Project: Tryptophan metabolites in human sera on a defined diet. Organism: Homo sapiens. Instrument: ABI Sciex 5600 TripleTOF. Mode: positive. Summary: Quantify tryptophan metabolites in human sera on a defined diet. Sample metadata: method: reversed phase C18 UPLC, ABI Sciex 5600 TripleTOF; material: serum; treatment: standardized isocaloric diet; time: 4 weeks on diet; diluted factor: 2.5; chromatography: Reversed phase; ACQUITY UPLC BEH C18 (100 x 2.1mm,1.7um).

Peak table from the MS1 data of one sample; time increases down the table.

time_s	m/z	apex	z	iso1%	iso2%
819	349.321	1.9e2	-	-	-
819	401.352	1.8e2	-	-	-
819	367.379	1.6e2	-	-	-
819	495.475	1.2e2	-	-	-
821	494.889	6.5e2	-	-	-
821	469.893	5.5e2	2	63	-
821	211.192	3.1e2	-	-	-
821	383.335	3.0e2	-	-	-
821	481.688	2.0e2	-	-	-
821	147.131	1.2e2	-	-	-
823	415.222	7.1e2	-	-	-
823	445.384	6.5e2	-	-	-
823	244.217	6.3e2	-	-	-
823	364.325	5.3e2	-	-	-
823	221.199	4.2e2	-	-	-
823	447.876	4.2e2	-	-	-
823	226.205	4.1e2	-	-	-
823	341.353	3.5e2	-	-	-
823	409.300	3.3e2	-	-	-
823	431.436	3.1e2	-	-	-
823	407.328	2.9e2	-	-	-
823	421.311	2.8e2	-	-	-
823	493.446	2.6e2	-	-	-
823	197.174	2.5e2	-	-	-
823	442.356	2.2e2	-	-	-
823	145.136	2.1e2	-	-	-
823	462.382	2.1e2	-	-	-
823	349.224	2.0e2	-	-	-
823	198.206	2.0e2	-	-	-
823	424.331	1.9e2	-	-	-
823	175.165	1.9e2	-	-	-
823	193.179	1.9e2	-	-	-
823	189.169	1.8e2	-	-	-
823	161.148	1.7e2	-	-	-
826	406.324	6.8e2	2	47	-
826	417.347	6.6e2	-	-	-
826	399.372	6.2e2	-	-	-
826	414.837	5.5e2	-	-	-
826	375.224	5.0e2	-	-	-
826	425.861	3.9e2	-	-	-
826	395.329	3.7e2	-	-	-
826	343.373	2.4e2	-	-	-
826	434.372	1.9e2	-	-	-
826	350.292	1.2e2	-	-	-
828	291.682	6.1e2	-	-	-
830	288.668	6.9e2	-	-	-
830	373.315	2.3e2	-	-	-
833	295.297	7.7e2	-	-	-
833	282.311	6.2e2	-	-	-
833	484.444	5.5e2	-	-	-
833	255.259	5.3e2	-	-	-
833	329.287	3.5e2	-	-	-
833	371.207	3.4e2	-	-	-
833	467.318	2.8e2	-	-	-
833	349.329	2.7e2	-	-	-
833	343.172	2.4e2	-	-	-
833	409.339	2.0e2	-	-	-
833	389.387	1.7e2	-	-	-
833	345.321	1.7e2	-	-	-
833	293.171	1.7e2	-	-	-
833	155.121	1.6e2	-	-	-
833	301.178	1.5e2	-	-	-
833	375.297	1.4e2	-	-	-
835	333.243	6.4e2	-	-	-
835	486.024	5.6e2	-	-	-
835	278.279	5.5e2	-	-	-
835	384.307	5.1e2	-	-	-
835	469.696	5.1e2	-	-	-
835	392.821	3.8e2	-	-	-
835	493.376	3.3e2	-	-	-
835	449.344	3.2e2	-	-	-
835	484.709	3.1e2	-	-	-
835	173.096	2.3e2	-	-	-
835	261.250	2.3e2	-	-	-
835	61.044	2.0e2	-	-	-
835	307.261	2.0e2	-	-	-
835	438.329	1.5e2	-	-	-
835	84.003	1.4e2	-	-	-
835	359.337	1.3e2	-	-	-
835	403.297	1.1e2	-	-	-
835	143.972	9.3e1	-	-	-
835	53.847	6.9e1	-	-	-
837	498.918	6.8e2	-	-	-
837	379.254	6.6e2	-	-	-
837	295.224	4.6e2	-	-	-
837	440.342	3.6e2	-	-	-
837	240.126	2.4e2	-	-	-
837	205.166	1.3e2	-	-	-
840	476.902	5.8e2	2	67	-
840	441.995	5.8e2	-	-	-
840	52.021	4.0e2	-	-	-
840	80.055	3.8e2	-	-	-
840	114.101	2.9e2	-	-	-
840	299.255	2.2e2	-	-	-
840	69.998	1.5e2	-	-	-
840	343.328	1.3e2	-	-	-
840	123.110	1.2e2	-	-	-
840	91.061	1.2e2	-	-	-
840	125.106	1.0e2	-	-	-
842	463.398	6.2e2	-	-	-
842	385.350	4.5e2	-	-	-
842	495.465	3.5e2	-	-	-
842	420.370	2.9e2	-	-	-
842	436.396	2.1e2	-	-	-
842	217.203	2.1e2	-	-	-
842	485.916	1.2e2	-	-	-
842	445.422	1.2e2	-	-	-
844	454.886	4.9e2	-	-	-
844	55.045	3.9e2	-	-	-
844	253.245	2.9e2	-	-	-
844	411.390	2.7e2	-	-	-
846	368.228	3.5e2	-	-	-
846	389.313	2.7e2	-	-	-
846	482.346	2.6e2	-	-	-
846	313.323	2.3e2	-	-	-
846	199.191	2.2e2	-	-	-
846	337.272	2.1e2	-	-	-
846	409.332	2.0e2	-	-	-
846	349.309	1.7e2	-	-	-
846	371.143	1.3e2	-	-	-
846	447.845	1.1e2	-	-	-
846	303.230	1.0e2	-	-	-
851	365.182	7.0e2	-	-	-
851	487.383	5.3e2	-	-	-
851	415.323	3.4e2	-	-	-
851	387.299	1.9e2	-	-	-
851	419.303	1.8e2	2	61	-
851	219.233	1.7e2	-	-	-
851	247.217	1.6e2	-	-	-
851	385.390	1.5e2	-	-	-
853	465.414	7.4e2	-	-	-
853	313.272	7.3e2	-	-	-
853	410.307	6.8e2	-	-	-
853	476.023	6.7e2	-	-	-
853	490.700	5.8e2	-	-	-
853	452.365	5.5e2	-	-	-
853	413.833	3.4e2	-	-	-
853	489.046	3.3e2	-	-	-
853	474.702	2.5e2	3	56	-
853	485.387	2.3e2	-	-	-
853	341.311	1.3e2	-	-	-
853	279.125	8.0e1	-	-	-
856	391.403	7.2e2	-	-	-
856	446.664	5.4e2	3	65	-
856	449.415	5.2e2	-	-	-
856	429.390	4.5e2	-	-	-
856	461.678	4.4e2	-	-	-
856	460.026	3.0e2	-	-	-
856	409.419	2.5e2	-	-	-
856	433.345	2.5e2	-	-	-
856	307.256	2.0e2	-	-	-
856	463.357	1.7e2	-	-	-
856	436.352	1.6e2	-	-	-
856	283.294	1.6e2	-	-	-
856	423.351	1.6e2	-	-	-
856	310.343	1.3e2	-	-	-
856	311.183	1.3e2	-	-	-
856	405.420	1.3e2	-	-	-
858	411.819	6.1e2	-	-	-
858	423.821	3.1e2	-	-	-
858	431.990	2.8e2	-	-	-
858	445.013	2.5e2	-	-	-
858	404.328	1.9e2	-	-	-
858	147.130	1.1e2	-	-	-
858	171.118	9.9e1	-	-	-
858	164.161	8.9e1	-	-	-
860	91.061	6.8e2	-	-	-
860	297.277	4.4e2	-	-	-
860	293.282	4.1e2	-	-	-
860	282.308	2.1e2	-	-	-
860	361.280	1.8e2	-	-	-
860	261.238	1.5e2	-	-	-
863	416.333	9.7e1	-	-	-
863	74.065	8.6e1	-	-	-
863	99.977	8.3e1	-	-	-
865	309.334	7.3e2	-	-	-
865	422.349	5.7e2	-	-	-
865	461.895	5.1e2	2	69	-
865	159.153	4.9e2	-	-	-
865	412.321	4.7e2	-	-	-
865	291.263	4.6e2	-	-	-
865	203.186	4.3e2	-	-	-
865	291.301	4.1e2	-	-	-
865	295.260	4.0e2	-	-	-
865	373.282	3.3e2	-	-	-
865	349.277	2.6e2	-	-	-
865	115.121	2.5e2	-	-	-
865	380.796	1.8e2	-	-	-
865	273.289	1.5e2	-	-	-
865	417.341	1.2e2	-	-	-
865	259.272	9.8e1	-	-	-
867	339.339	6.0e2	-	-	-
867	245.254	3.4e2	-	-	-
867	205.180	1.9e2	-	-	-
867	488.046	1.7e2	-	-	-
867	417.311	1.5e2	-	-	-
867	343.373	1.4e2	-	-	-
869	223.193	6.5e2	-	-	-
869	495.370	5.9e2	3	53	-
869	464.875	4.5e2	-	-	-
869	453.381	4.3e2	2	61	-
869	493.718	3.2e2	-	-	-
869	309.240	2.8e2	-	-	-
869	421.291	2.3e2	-	-	-
872	279.191	7.1e2	1	29	-
872	463.290	7.0e2	-	-	-
872	450.870	6.6e2	-	-	-
872	480.695	3.6e2	3	78	-
872	431.365	3.3e2	2	49	-
872	252.261	2.8e2	-	-	-
872	455.335	2.1e2	-	-	-
872	479.039	1.9e2	-	-	-
872	315.214	1.9e2	-	-	-
872	333.281	1.9e2	-	-	-
872	494.391	1.9e2	-	-	-
872	225.210	1.6e2	-	-	-
872	379.329	1.4e2	-	-	-
872	150.041	1.2e2	-	-	-
872	194.137	1.1e2	-	-	-
872	271.271	8.8e1	-	-	-
874	443.238	6.6e2	-	-	-
874	369.239	6.1e2	1	25	-
874	484.389	4.3e2	-	-	-
874	467.431	3.3e2	-	-	-
874	407.290	3.0e2	-	-	-
874	385.357	2.9e2	-	-	-
874	395.375	2.5e2	-	-	-
874	417.385	2.4e2	-	-	-
874	207.197	2.1e2	-	-	-
874	439.880	1.6e2	-	-	-
874	405.315	1.2e2	-	-	-
874	189.183	1.1e2	-	-	-
874	123.127	1.1e2	-	-	-
876	442.357	6.3e2	2	54	-
876	354.236	6.1e2	-	-	-
876	255.260	6.0e2	-	-	-
876	249.212	5.5e2	-	-	-
876	239.263	5.0e2	-	-	-
876	364.325	4.5e2	-	-	-
876	371.145	3.2e2	-	-	-
876	356.232	3.0e2	-	-	-
876	307.260	2.7e2	-	-	-
876	219.235	2.4e2	-	-	-
876	377.313	2.1e2	-	-	-
876	301.248	2.1e2	-	-	-
876	317.245	1.7e2	-	-	-
876	317.284	1.6e2	-	-	-
876	479.711	1.1e2	-	-	-
876	199.191	9.6e1	-	-	-
876	173.171	9.6e1	-	-	-
879	389.314	7.7e2	-	-	-
879	319.262	5.5e2	-	-	-
879	489.416	4.1e2	-	-	-
879	409.343	3.5e2	-	-	-
879	398.270	3.2e2	-	-	-
879	421.380	2.2e2	-	-	-
879	343.173	2.1e2	-	-	-
879	385.394	2.0e2	-	-	-
879	309.275	2.0e2	-	-	-
879	371.361	1.8e2	-	-	-
879	345.282	1.8e2	-	-	-
879	361.313	1.8e2	-	-	-
879	430.319	1.4e2	-	-	-
879	371.207	1.4e2	-	-	-
879	280.268	1.3e2	-	-	-
879	405.422	1.2e2	-	-	-
881	420.341	3.4e2	2	52	-
881	448.404	2.6e2	-	-	-
881	428.856	2.2e2	-	-	-
881	372.303	1.3e2	-	-	-
881	404.332	1.1e2	-	-	-
881	311.184	8.3e1	-	-	-
883	468.363	4.4e2	-	-	-
883	461.383	4.2e2	-	-	-
883	307.299	3.7e2	-	-	-
883	466.375	2.3e2	-	-	-
883	466.015	2.3e2	-	-	-
883	483.361	2.1e2	-	-	-
883	457.409	2.1e2	-	-	-
883	436.398	1.6e2	-	-	-
883	381.325	1.5e2	-	-	-
883	335.260	1.3e2	-	-	-
886	323.297	5.7e2	-	-	-
886	200.186	4.7e2	-	-	-
886	451.339	4.1e2	3	58	-
886	335.297	2.5e2	-	-	-
886	449.686	1.5e2	-	-	-
886	464.698	1.1e2	-	-	-
886	415.356	1.1e2	-	-	-
886	121.112	9.3e1	-	-	-
886	100.965	9.1e1	-	-	-
886	94.072	6.7e1	-	-	-
888	398.811	6.1e2	2	66	-
888	305.282	4.0e2	-	-	-
888	431.836	3.5e2	-	-	-
888	423.316	3.2e2	-	-	-
888	422.315	3.0e2	-	-	-
888	435.363	2.8e2	-	-	-
888	436.661	2.8e2	3	74	-
888	499.434	2.5e2	-	-	-
888	311.215	2.4e2	-	-	-
888	403.824	2.3e2	2	65	-
888	499.395	2.3e2	-	-	-
888	491.394	2.2e2	-	-	-
888	398.325	2.1e2	-	-	-
888	403.330	2.1e2	-	-	-
888	355.327	1.8e2	-	-	-
888	487.422	1.7e2	-	-	-
888	403.368	1.4e2	-	-	-
888	496.366	1.3e2	-	-	-
888	406.838	1.1e2	-	-	-
888	275.195	1.1e2	-	-	-
888	279.126	9.7e1	-	-	-
888	253.168	8.4e1	-	-	-
888	385.213	6.4e1	-	-	-
890	387.299	4.6e2	-	-	-
890	365.312	4.2e2	-	-	-
890	498.392	3.9e2	3	54	-
890	329.286	3.3e2	-	-	-
890	294.277	2.8e2	-	-	-
890	388.302	2.4e2	-	-	-
890	226.203	1.8e2	-	-	-
890	421.986	1.2e2	-	-	-
890	391.830	1.1e2	-	-	-
892	491.428	3.1e2	-	-	-
892	416.368	3.0e2	-	-	-
892	490.920	2.4e2	-	-	-
892	306.281	2.2e2	-	-	-
892	492.721	1.8e2	-	-	-
892	459.304	1.8e2	-	-	-
892	427.297	1.6e2	-	-	-
892	403.406	1.5e2	-	-	-
892	415.407	1.3e2	-	-	-
895	493.399	7.5e2	2	42	-
895	251.229	3.0e2	-	-	-
895	277.248	2.2e2	-	-	-
895	149.147	2.1e2	-	-	-
895	383.352	2.0e2	-	-	-
895	123.109	1.7e2	-	-	-
895	239.115	1.3e2	-	-	-
895	418.803	1.0e2	-	-	-
895	424.826	8.5e1	-	-	-
895	234.117	7.6e1	-	-	-
895	84.051	5.8e1	-	-	-
897	395.150	4.5e2	-	-	-
897	283.258	4.3e2	-	-	-
897	327.290	2.3e2	-	-	-
897	262.181	9.5e1	-	-	-
897	285.236	7.6e1	-	-	-
897	379.331	6.7e1	-	-	-
899	109.110	6.3e2	-	-	-
899	163.128	5.2e2	-	-	-
899	375.367	5.1e2	-	-	-
899	125.107	3.7e2	-	-	-
899	403.324	2.9e2	-	-	-
899	485.701	2.9e2	3	56	-
899	226.206	1.2e2	-	-	-
899	220.136	1.2e2	-	-	-
899	143.972	9.2e1	-	-	-
899	188.074	8.9e1	-	-	-
902	482.876	6.8e2	2	49	-
902	346.313	6.1e2	-	-	-
902	441.352	6.0e2	1	46	-
902	471.885	2.5e2	-	-	-
902	473.407	2.3e2	-	-	-
902	405.311	1.8e2	-	-	-
902	461.419	1.5e2	-	-	-
902	468.903	1.5e2	-	-	-
902	362.215	1.4e2	-	-	-
902	215.149	1.2e2	-	-	-
902	435.397	1.1e2	-	-	-
902	408.297	1.0e2	-	-	-
902	253.206	6.7e1	-	-	-
904	479.898	5.8e2	2	60	-
904	405.385	3.6e2	-	-	-
904	217.128	3.4e2	-	-	-
904	483.715	2.4e2	3	76	-
904	412.815	1.9e2	-	-	-
904	463.357	1.6e2	-	-	-
904	399.816	1.3e2	-	-	-
904	282.310	8.7e1	-	-	-
904	242.312	7.3e1	-	-	-
904	251.155	7.2e1	-	-	-
904	497.873	7.0e1	-	-	-
906	422.815	5.4e2	-	-	-
906	487.360	3.7e2	-	-	-
906	470.690	3.4e2	3	82	-
906	449.369	3.2e2	-	-	-
906	341.344	3.1e2	-	-	-
906	433.346	2.7e2	-	-	-
906	452.366	2.6e2	-	-	-
906	343.235	2.5e2	-	-	-
906	384.371	2.1e2	-	-	-
906	363.209	2.1e2	-	-	-
906	491.357	1.9e2	-	-	-
906	477.418	1.8e2	-	-	-
906	421.302	1.6e2	-	-	-
906	420.373	1.5e2	-	-	-
906	175.165	1.5e2	-	-	-
906	273.198	1.2e2	-	-	-
